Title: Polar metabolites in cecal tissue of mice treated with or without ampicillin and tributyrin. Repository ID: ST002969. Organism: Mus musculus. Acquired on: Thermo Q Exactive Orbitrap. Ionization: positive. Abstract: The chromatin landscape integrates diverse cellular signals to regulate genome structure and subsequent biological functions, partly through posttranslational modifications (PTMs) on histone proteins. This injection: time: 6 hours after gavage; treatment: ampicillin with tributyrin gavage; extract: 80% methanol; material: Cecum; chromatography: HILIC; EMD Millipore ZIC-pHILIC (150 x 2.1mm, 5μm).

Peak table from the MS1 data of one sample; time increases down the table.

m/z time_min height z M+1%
178.107 10.36 6.8e5 - -
139.098 10.36 2.4e5 - -
229.118 10.36 1.7e5 - -
308.091 10.36 1.7e5 - -
106.086 10.36 1.5e5 - -
125.107 10.36 1.4e5 - -
100.039 10.36 1.0e5 - -
122.081 10.36 9.6e4 - -
76.039 10.36 9.3e4 - -
101.071 10.36 8.8e4 - -
467.251 10.36 2.2e5 - -
511.292 10.36 9.7e4 1 31
61.011 10.39 4.1e5 - -
304.116 10.39 2.8e5 - -
219.134 10.39 2.6e5 - -
163.133 10.39 2.5e5 - -
191.164 10.39 1.4e5 - -
277.148 10.39 1.0e5 - -
277.199 10.39 9.3e4 - -
444.138 10.39 2.7e5 1 14
466.120 10.39 1.1e5 1 17
155.069 10.42 5.9e5 - -
179.131 10.42 1.5e5 - -
214.099 10.42 1.3e5 - -
238.107 10.42 9.6e4 - -
105.050 10.42 9.6e4 - -
89.079 10.42 9.1e4 - -
471.137 10.43 7.9e5 1 22
717.344 10.43 1.3e5 1 35
509.093 10.43 8.7e4 - -
172.116 10.45 2.6e5 - -
168.042 10.45 2.2e5 - -
187.108 10.45 1.8e5 - -
395.142 10.45 1.5e5 - -
227.049 10.45 1.3e5 - -
171.149 10.45 1.2e5 - -
158.165 10.45 9.7e4 - -
135.035 10.45 9.0e4 - -
307.122 10.45 8.2e4 - -
451.230 10.46 2.0e5 1 21
98.984 10.48 9.4e5 - -
166.107 10.48 8.1e5 - -
72.976 10.48 6.7e5 - -
239.008 10.48 4.8e5 - -
130.159 10.48 4.6e5 - -
356.117 10.48 2.9e5 - -
348.170 10.48 2.6e5 - -
58.065 10.48 2.5e5 - -
126.055 10.48 2.3e5 - -
147.076 10.48 2.1e5 - -
134.031 10.48 2.1e5 - -
135.044 10.48 2.0e5 - -
60.057 10.48 2.0e5 - -
155.075 10.48 1.7e5 - -
105.052 10.48 1.7e5 - -
361.146 10.48 1.5e5 - -
149.998 10.48 1.3e5 - -
140.044 10.48 1.2e5 - -
200.103 10.48 1.1e5 - -
154.098 10.48 9.0e4 - -
168.096 10.48 8.9e4 - -
445.062 10.49 1.8e5 1 11
461.036 10.49 1.3e5 1 11
717.846 10.49 9.7e4 - -
61.011 10.51 9.6e5 - -
152.070 10.51 3.7e5 - -
371.148 10.51 2.9e5 - -
140.011 10.51 2.4e5 - -
190.012 10.51 2.3e5 - -
191.085 10.51 2.1e5 - -
157.071 10.51 2.1e5 - -
230.158 10.51 1.5e5 - -
423.079 10.51 1.4e5 - -
130.065 10.51 1.3e5 - -
157.078 10.51 1.3e5 - -
367.096 10.51 9.1e4 - -
645.109 10.52 9.2e4 1 17
405.142 10.55 8.6e5 1 20
151.055 10.55 5.4e5 - -
87.026 10.55 3.5e5 - -
174.039 10.55 2.4e5 - -
356.146 10.55 2.2e5 - -
262.176 10.55 1.9e5 - -
63.017 10.55 1.5e5 - -
246.145 10.55 1.3e5 - -
150.118 10.55 1.2e5 - -
213.094 10.55 1.2e5 - -
85.028 10.55 1.1e5 - -
231.170 10.55 9.8e4 - -
111.059 10.55 8.0e4 - -
503.119 10.55 8.1e4 1 28
417.245 10.58 3.9e5 - -
74.023 10.58 2.5e5 - -
159.092 10.58 2.1e5 - -
107.065 10.58 2.0e5 - -
152.065 10.58 1.9e5 - -
230.186 10.58 1.9e5 - -
153.060 10.58 1.7e5 - -
146.060 10.58 1.7e5 - -
416.185 10.58 1.5e5 - -
132.081 10.58 1.5e5 - -
426.187 10.58 1.4e5 - -
158.076 10.58 9.8e4 - -
247.129 10.58 8.6e4 - -
115.069 10.58 8.2e4 - -
295.104 10.58 8.1e4 - -
90.037 10.58 7.9e4 - -
194.118 10.61 4.8e5 - -
280.139 10.61 3.3e5 - -
322.187 10.61 2.4e5 - -
409.187 10.61 1.5e5 - -
144.048 10.61 1.2e5 - -
230.102 10.61 1.2e5 - -
388.190 10.61 1.0e5 - -
132.066 10.61 9.5e4 - -
244.191 10.61 9.4e4 - -
649.298 10.61 1.1e5 1 38
594.259 10.61 1.0e5 1 28
244.112 10.64 2.7e5 - -
60.045 10.64 2.5e5 - -
196.097 10.64 1.5e5 - -
195.123 10.64 1.2e5 - -
225.116 10.64 8.0e4 - -
176.128 10.67 4.1e5 - -
95.060 10.67 2.5e5 - -
265.144 10.67 1.8e5 - -
214.127 10.67 1.5e5 - -
217.118 10.67 1.4e5 - -
243.053 10.67 1.3e5 - -
273.048 10.67 1.1e5 - -
154.134 10.70 5.3e5 - -
148.061 10.70 3.5e5 - -
219.098 10.70 2.9e5 - -
153.041 10.70 1.9e5 - -
188.103 10.70 1.7e5 - -
120.102 10.70 1.3e5 - -
199.121 10.70 1.3e5 - -
130.602 10.70 1.0e5 - -
144.150 10.70 8.2e4 - -
138.103 10.70 7.8e4 - -
467.190 10.71 3.6e5 1 22
483.164 10.71 3.1e5 1 23
462.235 10.71 1.8e5 1 22
174.076 10.74 2.1e5 - -
106.050 10.74 1.4e5 - -
201.087 10.74 1.3e5 - -
260.197 10.74 1.1e5 - -
246.095 10.74 1.1e5 - -
106.075 10.74 8.0e4 - -
678.278 10.74 2.1e5 1 30
631.125 10.74 1.8e5 1 27
137.046 10.77 8.6e5 - -
144.982 10.77 7.9e5 - -
84.081 10.77 7.2e5 - -
123.055 10.77 7.1e5 - -
214.091 10.77 7.0e5 - -
146.980 10.77 3.5e5 - -
74.024 10.77 3.4e5 - -
146.118 10.77 2.8e5 - -
242.102 10.77 2.8e5 - -
202.180 10.77 2.4e5 - -
143.082 10.77 1.8e5 - -
98.071 10.77 1.6e5 - -
112.087 10.77 1.6e5 - -
175.108 10.77 1.3e5 - -
341.174 10.77 1.1e5 - -
180.087 10.77 1.1e5 - -
228.196 10.77 9.3e4 - -
132.077 10.77 8.7e4 - -
325.161 10.77 7.9e4 - -
198.076 10.77 7.9e4 - -
655.335 10.77 1.8e5 1 39
168.066 10.80 3.7e5 - -
303.071 10.80 2.6e5 - -
103.086 10.80 1.6e5 - -
156.066 10.80 1.2e5 - -
151.096 10.80 9.4e4 - -
108.057 10.80 8.4e4 - -
428.204 10.80 7.9e4 - -
234.077 10.83 9.7e5 1 9
213.123 10.83 9.2e5 - -
244.079 10.83 3.6e5 - -
237.112 10.83 3.0e5 2 28
240.109 10.83 2.8e5 - -
265.155 10.83 2.4e5 - -
220.106 10.83 2.0e5 - -
277.085 10.83 1.7e5 - -
111.055 10.83 1.5e5 - -
164.038 10.83 1.3e5 - -
294.181 10.83 1.0e5 - -
187.217 10.83 9.3e4 - -
315.158 10.83 8.7e4 - -
240.142 10.83 8.0e4 - -
473.219 10.84 3.9e5 1 22
167.093 10.86 8.1e5 - -
160.108 10.86 6.7e5 - -
276.126 10.86 5.0e5 1 13
215.139 10.86 2.7e5 - -
260.053 10.86 2.4e5 - -
60.045 10.86 2.4e5 - -
